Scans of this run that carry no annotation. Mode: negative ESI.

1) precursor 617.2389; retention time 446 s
strong (>30%): 599.230 617.246
medium (5-30%): 337.142 373.173 379.998 380.020 453.151 484.199 502.223 581.207 603.079
weak (<5%): 282.036 338.126 338.152 373.152 600.228 603.065

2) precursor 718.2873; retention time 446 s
strong (>30%): 718.287
medium (5-30%): 599.220 617.253 682.263 700.280
weak (<5%): 132.029 258.155 337.147 338.126 338.136 453.151 474.215 484.184 502.195 502.220 555.230 581.213 600.242 603.072 618.249 682.296 701.270

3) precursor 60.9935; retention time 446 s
strong (>30%): 60.994

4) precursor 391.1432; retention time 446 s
strong (>30%): 78.958 96.969 170.065
medium (5-30%): 73.038 74.023 88.036 96.007 111.058 119.028 125.030 134.049 150.983 153.029 153.069 157.062 179.046 192.997 211.002 229.010 241.016 253.096 346.040

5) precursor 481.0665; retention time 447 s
strong (>30%): 111.021 134.045 225.057 253.047
medium (5-30%): 78.958 96.967 158.929 160.012 171.074 174.982 177.032 178.023 181.063 191.044 209.051 227.064 259.041 271.052 272.955 303.031 305.042 442.078

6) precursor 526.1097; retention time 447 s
strong (>30%): 78.959 96.971 111.018 253.047 282.041 300.044 323.026 414.079 483.109
medium (5-30%): 134.045 143.048 160.010 192.987 197.057 209.062 211.002 225.049 229.012 259.045 271.048 305.052 348.082

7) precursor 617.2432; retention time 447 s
strong (>30%): 599.228 617.247
medium (5-30%): 337.143 373.169 453.161 484.197 502.227
weak (<5%): 338.142 409.173 526.102 526.122 581.228 600.232

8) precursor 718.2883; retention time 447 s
strong (>30%): 581.221 599.228 617.244 682.260 700.285
medium (5-30%): 337.148 338.126 338.147 347.165 373.174 453.152 453.173 453.215 474.215 483.223 484.206 501.226 502.205 536.196 656.263 683.270 701.282

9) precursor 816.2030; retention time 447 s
strong (>30%): 816.203
medium (5-30%): 304.066 306.074 338.044 718.296 738.226 772.201 772.224
weak (<5%): 272.085 399.168 433.148 465.111 477.148 511.117 543.113 599.211 599.231 599.255 617.254 637.150 700.281 738.176

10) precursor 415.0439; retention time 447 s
strong (>30%): 78.961 243.027
medium (5-30%): 171.010 302.997 378.953

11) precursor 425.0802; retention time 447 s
strong (>30%): 105.997 153.062 197.059
medium (5-30%): 74.026 78.958 169.060 183.039 304.061 306.069 389.011
weak (<5%): 100.004 120.007 143.047 151.047 151.054 158.931 195.040 198.056 225.055 226.079 253.042 253.058

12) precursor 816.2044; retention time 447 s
strong (>30%): 322.049 816.199
medium (5-30%): 272.087 306.079 338.051 738.215 772.201
weak (<5%): 304.057 323.049 346.055 433.154 465.126 511.121 511.143 543.103 687.162 754.182

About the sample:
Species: Homo sapiens
Mass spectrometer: ABI Sciex 6600 TripleTOF
Genotype: circLARP2 knockout
Material: Cultured cells
Strain: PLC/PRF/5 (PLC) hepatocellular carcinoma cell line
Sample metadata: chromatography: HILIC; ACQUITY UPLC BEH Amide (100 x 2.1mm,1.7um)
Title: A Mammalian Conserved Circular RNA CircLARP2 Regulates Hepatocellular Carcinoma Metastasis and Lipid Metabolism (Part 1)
